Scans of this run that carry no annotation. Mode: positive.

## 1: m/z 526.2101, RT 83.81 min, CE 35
• 198.9845 / 76%
• 279.3217 / 29%
• 283.2534 / 72%
• 294.1046 / 32%
• 307.2524 / 30%
• 352.1714 / 24%
• 438.4520 / 46%
• 466.4034 / 77%
• 490.1540 / 31%
• 494.4982 / 55%
• 495.3471 / 51%
• 496.4794 / 46%
• 508.2110 / 100%
• 513.5587 / 25%

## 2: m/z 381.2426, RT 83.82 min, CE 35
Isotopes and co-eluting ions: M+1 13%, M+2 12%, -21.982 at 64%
• 293.2287 / 6%
• 321.1521 / 6%
• 362.7232 / 8%
• 363.3625 / 100%

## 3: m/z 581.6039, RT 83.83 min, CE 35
• 351.3408 / 59%
• 409.4169 / 44%
• 449.4650 / 43%
• 477.3907 / 33%
• 493.2881 / 60%
• 502.6051 / 29%
• 507.2119 / 43%
• 521.3513 / 92%
• 523.6517 / 45%
• 535.2509 / 32%
• 537.4789 / 45%
• 546.2442 / 35%
• 563.2942 / 100%
• 564.2613 / 30%

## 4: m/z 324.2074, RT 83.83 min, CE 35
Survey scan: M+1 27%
• 268.1575 / 100%

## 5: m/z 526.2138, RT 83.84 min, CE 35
• 199.1504 / 25%
• 283.1471 / 40%
• 291.0244 / 19%
• 321.2637 / 33%
• 338.1086 / 45%
• 351.2349 / 21%
• 406.4684 / 19%
• 407.2780 / 26%
• 428.4709 / 23%
• 452.5054 / 19%
• 465.3179 / 28%
• 466.2863 / 19%
• 507.3242 / 77%
• 508.3148 / 100%

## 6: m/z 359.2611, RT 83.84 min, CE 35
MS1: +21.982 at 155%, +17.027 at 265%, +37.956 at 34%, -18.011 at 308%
• 247.2964 / 10%
• 251.2858 / 9%
• 323.2903 / 10%
• 340.1910 / 5%
• 341.3014 / 100%

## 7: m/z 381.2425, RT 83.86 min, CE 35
• 293.1792 / 7%
• 321.2818 / 5%
• 323.2571 / 7%
• 363.3238 / 100%

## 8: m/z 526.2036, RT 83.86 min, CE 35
• 199.2542 / 17%
• 251.0962 / 28%
• 255.1577 / 23%
• 296.2562 / 29%
• 296.9711 / 20%
• 343.7078 / 19%
• 350.3547 / 23%
• 351.2119 / 36%
• 466.2434 / 62%
• 468.5494 / 26%
• 477.0213 / 21%
• 507.3292 / 61%
• 508.4298 / 29%
• 509.2346 / 100%

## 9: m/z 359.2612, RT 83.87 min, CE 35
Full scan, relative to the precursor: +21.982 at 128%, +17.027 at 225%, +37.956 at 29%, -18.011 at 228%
• 247.2042 / 12%
• 251.3132 / 15%
• 271.1140 / 13%
• 299.2830 / 5%
• 323.3513 / 6%
• 341.2214 / 100%

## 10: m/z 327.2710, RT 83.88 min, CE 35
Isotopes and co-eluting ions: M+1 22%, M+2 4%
• 137.0121 / 5%
• 174.8880 / 6%
• 176.9084 / 5%
• 180.8953 / 4%
• 183.0272 / 5%
• 229.1539 / 4%
• 249.2724 / 5%
• 250.9698 / 20%
• 252.9322 / 38%
• 255.1389 / 20%
• 297.3121 / 7%
• 308.9768 / 4%
• 311.2628 / 100%
• 312.2097 / 9%

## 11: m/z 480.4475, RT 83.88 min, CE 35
• 209.2258 / 15%
• 267.1872 / 17%
• 317.2470 / 14%
• 322.3569 / 19%
• 349.2868 / 13%
• 379.8170 / 14%
• 382.3473 / 13%
• 407.3932 / 25%
• 418.4919 / 22%
• 434.2503 / 26%
• 435.3257 / 16%
• 444.4015 / 19%
• 462.2579 / 100%
• 463.1496 / 59%

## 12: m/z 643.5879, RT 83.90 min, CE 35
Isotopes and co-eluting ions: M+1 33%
• 236.9944 / 25%
• 281.1308 / 36%
• 337.0898 / 31%
• 367.1774 / 34%
• 371.2792 / 46%
• 413.3004 / 43%
• 437.2211 / 33%
• 469.3220 / 39%
• 511.3291 / 27%
• 513.2830 / 30%
• 583.4954 / 28%
• 584.2063 / 26%
• 625.2900 / 100%
• 626.3831 / 29%

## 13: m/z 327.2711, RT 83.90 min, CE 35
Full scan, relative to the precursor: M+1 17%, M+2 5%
• 123.0639 / 5%
• 137.0730 / 4%
• 174.9552 / 11%
• 176.9873 / 4%
• 182.9786 / 4%
• 197.0945 / 5%
• 250.8959 / 13%
• 252.9775 / 28%
• 255.0179 / 10%
• 271.1384 / 5%
• 293.0826 / 5%
• 311.2377 / 100%

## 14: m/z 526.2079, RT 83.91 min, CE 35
• 181.1391 / 17%
• 268.0178 / 17%
• 295.2376 / 33%
• 308.7158 / 28%
• 336.3893 / 24%
• 410.4424 / 18%
• 422.0977 / 19%
• 426.3835 / 17%
• 466.1104 / 40%
• 468.3568 / 29%
• 490.3398 / 38%
• 507.5132 / 52%
• 508.3948 / 100%
• 509.3063 / 24%

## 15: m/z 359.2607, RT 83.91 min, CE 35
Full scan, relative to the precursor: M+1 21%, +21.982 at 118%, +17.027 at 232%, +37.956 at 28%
• 151.1074 / 4%
• 197.0843 / 4%
• 211.2253 / 4%
• 247.2935 / 9%
• 251.2308 / 14%
• 265.2437 / 16%
• 271.1702 / 5%
• 285.2738 / 11%
• 341.2618 / 100%
• 342.1060 / 8%

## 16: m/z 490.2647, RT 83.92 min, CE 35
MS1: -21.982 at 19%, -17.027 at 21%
• 211.1423 / 4%
• 237.0757 / 7%
• 240.9919 / 5%
• 313.2570 / 43%
• 428.0581 / 5%
• 430.3139 / 5%
• 440.7663 / 6%
• 466.7328 / 5%
• 472.5225 / 100%
• 473.2130 / 14%

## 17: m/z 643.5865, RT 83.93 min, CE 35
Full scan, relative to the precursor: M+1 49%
• 265.2596 / 29%
• 311.3694 / 31%
• 321.2402 / 40%
• 396.9653 / 25%
• 415.7805 / 23%
• 439.2092 / 33%
• 479.1861 / 22%
• 497.5526 / 34%
• 511.4067 / 34%
• 545.2726 / 24%
• 567.3930 / 35%
• 569.3627 / 57%
• 625.4939 / 52%
• 626.4045 / 100%

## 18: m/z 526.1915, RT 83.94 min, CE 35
• 181.0117 / 24%
• 263.1559 / 15%
• 283.2646 / 30%
• 366.3706 / 16%
• 417.7120 / 21%
• 465.4422 / 18%
• 466.5421 / 19%
• 473.3511 / 17%
• 477.3830 / 20%
• 480.2634 / 24%
• 481.7656 / 16%
• 507.4276 / 52%
• 508.5032 / 61%
• 509.4003 / 100%

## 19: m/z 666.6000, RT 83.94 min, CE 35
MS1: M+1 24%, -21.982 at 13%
• 274.2267 / 18%
• 298.1530 / 26%
• 363.9863 / 16%
• 478.4044 / 15%
• 488.4588 / 17%
• 494.1982 / 18%
• 506.3807 / 17%
• 518.2795 / 20%
• 520.1137 / 18%
• 526.2285 / 16%
• 534.5122 / 25%
• 579.5351 / 27%
• 599.4959 / 22%
• 648.2713 / 100%

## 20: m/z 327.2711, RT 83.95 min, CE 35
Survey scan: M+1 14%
• 122.9777 / 7%
• 174.9137 / 11%
• 177.1411 / 5%
• 183.0264 / 9%
• 196.9514 / 5%
• 229.2295 / 4%
• 249.2883 / 7%
• 250.9601 / 30%
• 252.9506 / 43%
• 255.1443 / 19%
• 283.1561 / 8%
• 293.1979 / 12%
• 297.3433 / 5%
• 311.1869 / 100%

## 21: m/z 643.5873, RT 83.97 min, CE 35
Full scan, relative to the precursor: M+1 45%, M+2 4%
• 307.0628 / 80%
• 323.2496 / 41%
• 410.8849 / 43%
• 450.4147 / 44%
• 467.3561 / 45%
• 471.4308 / 47%
• 511.2957 / 72%
• 546.4183 / 43%
• 555.4342 / 53%
• 583.6140 / 45%
• 597.3068 / 68%
• 608.0724 / 45%
• 625.0669 / 100%
• 633.8502 / 70%

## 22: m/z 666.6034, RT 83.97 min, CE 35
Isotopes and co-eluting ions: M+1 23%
• 311.3008 / 21%
• 396.0820 / 18%
• 419.4000 / 18%
• 446.2500 / 23%
• 487.4619 / 16%
• 560.2944 / 21%
• 561.0621 / 27%
• 574.4759 / 18%
• 589.3364 / 20%
• 592.5066 / 24%
• 606.3391 / 30%
• 631.8943 / 16%
• 646.4432 / 16%
• 648.4697 / 100%

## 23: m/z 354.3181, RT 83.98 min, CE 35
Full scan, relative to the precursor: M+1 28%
• 294.9644 / 10%
• 313.1943 / 100%
• 331.0861 / 48%
• 336.3024 / 74%

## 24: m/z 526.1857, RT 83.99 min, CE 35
• 199.0870 / 21%
• 278.8633 / 27%
• 283.2922 / 40%
• 379.0870 / 38%
• 396.1396 / 18%
• 405.2323 / 15%
• 410.3600 / 33%
• 411.3044 / 17%
• 466.4965 / 47%
• 480.3978 / 17%
• 481.5314 / 21%
• 507.3517 / 43%
• 508.2082 / 100%
• 509.2930 / 25%

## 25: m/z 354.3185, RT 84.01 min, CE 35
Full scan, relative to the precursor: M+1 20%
• 295.1189 / 5%
• 313.2718 / 100%
• 331.1348 / 36%
• 336.2345 / 52%

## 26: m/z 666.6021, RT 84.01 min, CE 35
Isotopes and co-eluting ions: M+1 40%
• 308.2123 / 28%
• 349.1264 / 24%
• 385.3969 / 28%
• 487.1998 / 27%
• 497.4835 / 28%
• 563.9468 / 28%
• 574.8796 / 29%
• 576.5966 / 37%
• 592.4958 / 45%
• 606.4512 / 61%
• 608.5039 / 28%
• 620.1168 / 49%
• 648.0010 / 100%
• 649.5634 / 28%

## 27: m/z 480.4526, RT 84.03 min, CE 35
• 144.9282 / 20%
• 191.0623 / 14%
• 235.2435 / 14%
• 236.9972 / 13%
• 312.0489 / 14%
• 348.2408 / 30%
• 349.2427 / 16%
• 392.1836 / 13%
• 416.3138 / 13%
• 439.3073 / 17%
• 449.0006 / 14%
• 457.3272 / 16%
• 462.3043 / 100%
• 463.4457 / 59%

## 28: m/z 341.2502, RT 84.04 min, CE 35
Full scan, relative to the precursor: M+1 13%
• 307.3105 / 8%
• 325.2352 / 100%

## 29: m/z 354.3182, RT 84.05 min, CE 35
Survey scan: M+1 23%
• 295.1433 / 9%
• 313.1775 / 100%
• 330.9850 / 38%
• 336.2669 / 62%

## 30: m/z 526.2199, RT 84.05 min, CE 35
• 324.2727 / 14%
• 330.9357 / 19%
• 336.0834 / 18%
• 342.3403 / 14%
• 391.3249 / 15%
• 409.9749 / 21%
• 438.3523 / 29%
• 452.3926 / 29%
• 466.1578 / 32%
• 490.3447 / 19%
• 496.0696 / 15%
• 507.5056 / 35%
• 508.3417 / 100%
• 509.1310 / 19%

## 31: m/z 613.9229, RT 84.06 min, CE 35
• 309.3014 / 60%
• 337.0906 / 38%
• 351.2502 / 34%
• 367.3036 / 42%
• 409.4454 / 41%
• 425.4029 / 73%
• 483.3925 / 39%
• 497.4035 / 40%
• 539.3148 / 37%
• 553.4514 / 38%
• 555.4056 / 41%
• 577.6634 / 36%
• 595.4072 / 100%
• 596.3810 / 69%

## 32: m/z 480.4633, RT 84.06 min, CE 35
• 317.3193 / 20%
• 331.2179 / 17%
• 349.2997 / 24%
• 366.2686 / 24%
• 380.3949 / 17%
• 395.2419 / 20%
• 408.3473 / 18%
• 420.2336 / 28%
• 421.1846 / 18%
• 423.3476 / 30%
• 434.3913 / 35%
• 445.3378 / 18%
• 462.2430 / 100%
• 463.1734 / 98%

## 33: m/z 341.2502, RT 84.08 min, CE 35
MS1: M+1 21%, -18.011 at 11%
• 135.0984 / 4%
• 247.2474 / 5%
• 323.2481 / 100%

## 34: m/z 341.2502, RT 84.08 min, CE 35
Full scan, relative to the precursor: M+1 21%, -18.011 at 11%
• 307.2881 / 6%
• 325.2293 / 100%

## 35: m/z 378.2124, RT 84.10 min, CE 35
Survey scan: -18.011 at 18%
• 112.9030 / 12%
• 123.0763 / 16%
• 153.1080 / 11%
• 154.9243 / 11%
• 212.0570 / 9%
• 222.1202 / 10%
• 278.3160 / 10%
• 282.9660 / 11%
• 287.8834 / 10%
• 315.2598 / 10%
• 316.3743 / 9%
• 320.3852 / 15%
• 360.3964 / 100%
• 361.1548 / 13%

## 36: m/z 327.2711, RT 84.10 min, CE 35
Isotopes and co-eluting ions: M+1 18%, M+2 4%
• 214.1436 / 6%
• 228.1313 / 6%
• 250.1635 / 7%
• 282.1713 / 5%
• 292.1471 / 7%
• 310.2058 / 100%
• 311.0467 / 7%

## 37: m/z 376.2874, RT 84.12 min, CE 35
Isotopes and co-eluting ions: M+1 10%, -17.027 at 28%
• 108.8428 / 11%
• 254.8777 / 13%
• 263.0174 / 14%
• 275.2839 / 10%
• 299.0413 / 15%
• 318.3387 / 24%
• 319.2662 / 10%
• 319.8961 / 10%
• 327.2837 / 63%
• 341.2532 / 30%
• 344.7228 / 16%
• 348.2080 / 23%
• 358.3050 / 100%
• 359.0623 / 77%

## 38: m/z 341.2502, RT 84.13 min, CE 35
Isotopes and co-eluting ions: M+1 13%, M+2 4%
• 307.2490 / 11%
• 325.2270 / 100%

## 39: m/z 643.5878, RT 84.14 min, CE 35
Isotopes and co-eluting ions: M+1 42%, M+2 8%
• 235.1723 / 20%
• 269.0867 / 49%
• 294.6781 / 24%
• 308.3562 / 37%
• 431.1835 / 27%
• 483.1590 / 21%
• 538.4877 / 41%
• 582.4245 / 28%
• 591.4426 / 33%
• 598.5242 / 43%
• 609.3127 / 40%
• 612.6081 / 29%
• 615.7983 / 22%
• 626.3609 / 100%

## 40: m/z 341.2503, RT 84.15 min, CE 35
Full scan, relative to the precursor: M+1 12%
• 247.2102 / 5%
• 323.2160 / 100%

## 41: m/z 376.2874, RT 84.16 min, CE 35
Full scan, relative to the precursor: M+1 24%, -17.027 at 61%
• 125.0840 / 23%
• 187.1209 / 47%
• 191.0447 / 28%
• 253.9916 / 22%
• 254.7123 / 19%
• 272.1141 / 30%
• 299.2255 / 57%
• 317.2499 / 32%
• 320.1693 / 27%
• 327.0217 / 53%
• 334.1994 / 20%
• 341.2111 / 100%
• 358.2553 / 51%
• 358.9004 / 30%

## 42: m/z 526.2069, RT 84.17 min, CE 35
• 337.3105 / 19%
• 338.2162 / 29%
• 351.3524 / 33%
• 421.4736 / 22%
• 463.1974 / 27%
• 465.0253 / 21%
• 466.5601 / 21%
• 468.2210 / 40%
• 480.0878 / 22%
• 489.7406 / 37%
• 507.5877 / 87%
• 508.4702 / 100%
• 509.2833 / 46%
• 511.0300 / 25%

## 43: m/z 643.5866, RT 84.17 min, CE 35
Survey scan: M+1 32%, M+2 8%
• 340.3999 / 33%
• 372.8192 / 23%
• 381.1582 / 25%
• 411.4123 / 21%
• 445.0740 / 22%
• 500.2460 / 23%
• 539.3334 / 29%
• 577.5447 / 21%
• 586.2985 / 45%
• 600.3587 / 21%
• 608.4998 / 23%
• 609.4271 / 18%
• 626.3499 / 78%
• 627.5045 / 100%

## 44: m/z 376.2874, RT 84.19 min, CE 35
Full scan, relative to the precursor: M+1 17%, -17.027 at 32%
• 123.0577 / 11%
• 140.9852 / 11%
• 202.8374 / 15%
• 208.1815 / 10%
• 222.8805 / 12%
• 255.2966 / 11%
• 286.2743 / 15%
• 320.1339 / 32%
• 327.2639 / 24%
• 335.2220 / 10%
• 341.0298 / 52%
• 358.1553 / 100%
• 358.9374 / 27%
• 361.0634 / 11%

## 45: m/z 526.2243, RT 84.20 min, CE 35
• 296.0365 / 27%
• 322.2960 / 26%
• 335.0457 / 26%
• 372.3896 / 42%
• 390.1614 / 36%
• 392.4263 / 36%
• 462.4944 / 29%
• 477.4313 / 41%
• 480.2477 / 26%
• 482.3249 / 51%
• 484.5784 / 61%
• 507.5136 / 100%
• 508.3925 / 84%
• 509.3154 / 93%

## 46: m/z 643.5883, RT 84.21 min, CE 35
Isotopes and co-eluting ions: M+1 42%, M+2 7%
• 186.9751 / 28%
• 339.3522 / 34%
• 355.3624 / 27%
• 411.9443 / 27%
• 415.2490 / 40%
• 493.1993 / 29%
• 511.8239 / 55%
• 513.5782 / 24%
• 540.4238 / 26%
• 584.2399 / 46%
• 609.0735 / 100%
• 611.9610 / 24%
• 626.0958 / 94%
• 627.0684 / 74%

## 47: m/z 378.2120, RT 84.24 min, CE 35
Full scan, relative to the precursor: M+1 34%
• 113.0938 / 40%
• 145.0847 / 36%
• 153.0029 / 44%
• 156.8472 / 50%
• 161.0599 / 85%
• 192.0916 / 29%
• 268.1859 / 26%
• 290.0662 / 50%
• 291.2159 / 27%
• 304.1891 / 55%
• 318.1536 / 37%
• 320.3815 / 38%
• 359.9878 / 100%
• 361.1138 / 39%

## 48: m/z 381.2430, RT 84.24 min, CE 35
• 293.2148 / 6%
• 321.2028 / 6%
• 323.3008 / 5%
• 363.2362 / 100%

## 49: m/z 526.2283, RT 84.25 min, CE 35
• 271.9568 / 40%
• 281.2222 / 35%
• 287.0964 / 47%
• 341.0521 / 40%
• 366.2277 / 41%
• 395.9469 / 41%
• 466.2945 / 81%
• 480.2029 / 41%
• 488.3206 / 32%
• 489.3378 / 58%
• 491.7843 / 39%
• 495.1528 / 34%
• 508.4393 / 100%
• 509.3732 / 66%

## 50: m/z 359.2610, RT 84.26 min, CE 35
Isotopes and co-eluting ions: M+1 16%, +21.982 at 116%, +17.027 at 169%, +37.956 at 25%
• 197.0301 / 6%
• 251.2482 / 15%
• 265.2869 / 4%
• 271.0081 / 4%
• 301.3380 / 4%
• 315.1311 / 6%
• 323.1987 / 5%
• 341.2221 / 100%
• 341.9806 / 5%

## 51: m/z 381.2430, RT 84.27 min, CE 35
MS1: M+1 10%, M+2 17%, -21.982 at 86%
• 267.1905 / 4%
• 293.3156 / 8%
• 307.3560 / 7%
• 321.3745 / 6%
• 323.2621 / 5%
• 363.2253 / 100%

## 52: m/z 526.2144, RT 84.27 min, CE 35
• 279.0597 / 42%
• 309.2399 / 27%
• 324.2501 / 35%
• 337.3212 / 39%
• 358.9505 / 52%
• 382.0435 / 30%
• 408.2347 / 26%
• 434.9429 / 44%
• 465.4368 / 50%
• 466.4420 / 30%
• 467.4145 / 26%
• 477.0865 / 26%
• 480.2671 / 29%
• 508.3889 / 100%

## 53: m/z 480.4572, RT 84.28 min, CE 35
• 237.2297 / 15%
• 265.1120 / 13%
• 320.0931 / 28%
• 328.9693 / 13%
• 337.2498 / 18%
• 392.3988 / 38%
• 422.3164 / 17%
• 423.1664 / 13%
• 426.8959 / 13%
• 434.2904 / 24%
• 444.8282 / 12%
• 445.8435 / 16%
• 462.2464 / 100%
• 463.1920 / 48%

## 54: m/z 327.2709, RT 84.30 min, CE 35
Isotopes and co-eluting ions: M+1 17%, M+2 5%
• 137.0880 / 4%
• 145.0882 / 5%
• 157.1034 / 7%
• 174.9280 / 10%
• 176.8958 / 5%
• 183.0000 / 6%
• 250.9434 / 25%
• 252.9387 / 32%
• 255.1553 / 21%
• 283.2850 / 4%
• 311.1687 / 100%
• 312.0827 / 5%

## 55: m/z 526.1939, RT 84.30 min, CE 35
• 211.2615 / 31%
• 238.7715 / 32%
• 293.2097 / 30%
• 295.2162 / 59%
• 337.4149 / 84%
• 374.9368 / 31%
• 438.8969 / 36%
• 465.2060 / 72%
• 466.3636 / 33%
• 468.2294 / 30%
• 507.4299 / 91%
• 508.3790 / 100%
• 509.3477 / 84%
• 511.2963 / 52%

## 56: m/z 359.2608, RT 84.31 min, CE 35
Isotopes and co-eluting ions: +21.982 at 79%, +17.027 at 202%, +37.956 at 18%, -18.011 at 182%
• 137.0564 / 6%
• 150.9174 / 5%
• 247.1928 / 6%
• 251.2589 / 20%
• 271.1472 / 7%
• 313.1328 / 6%
• 323.2336 / 11%
• 341.1267 / 100%

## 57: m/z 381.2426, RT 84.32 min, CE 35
• 293.1813 / 10%
• 321.0865 / 6%
• 323.2343 / 6%
• 363.3277 / 100%

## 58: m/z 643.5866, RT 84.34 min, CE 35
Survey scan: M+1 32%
• 181.1148 / 30%
• 235.1269 / 31%
• 277.2357 / 34%
• 383.0833 / 33%
• 439.2905 / 25%
• 455.2308 / 27%
• 469.3683 / 44%
• 509.0651 / 26%
• 511.2785 / 37%
• 599.4452 / 28%
• 607.3060 / 27%
• 609.5424 / 25%
• 625.5112 / 100%
• 626.3339 / 33%

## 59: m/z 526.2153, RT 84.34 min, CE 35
• 296.3202 / 14%
• 296.9373 / 14%
• 403.4635 / 21%
• 414.2043 / 11%
• 420.1403 / 11%
• 434.0804 / 17%
• 463.3725 / 14%
• 464.1217 / 27%
• 466.3293 / 24%
• 477.3843 / 30%
• 479.7863 / 14%
• 485.1194 / 11%
• 508.0820 / 100%
• 509.4671 / 37%

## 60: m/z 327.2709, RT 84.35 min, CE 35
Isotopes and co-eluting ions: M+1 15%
• 137.1030 / 5%
• 175.0834 / 6%
• 177.0050 / 5%
• 183.1565 / 6%
• 186.8124 / 4%
• 229.1569 / 6%
• 250.9416 / 30%
• 252.9229 / 35%
• 255.1296 / 17%
• 283.1169 / 7%
• 287.9958 / 7%
• 297.1811 / 12%
• 301.1876 / 4%
• 311.1716 / 100%

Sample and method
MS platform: LTQ-FT (Thermo Fisher Scientific)
Run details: blank or medium control
Dataset: LC-MS analysis of parsley
Repository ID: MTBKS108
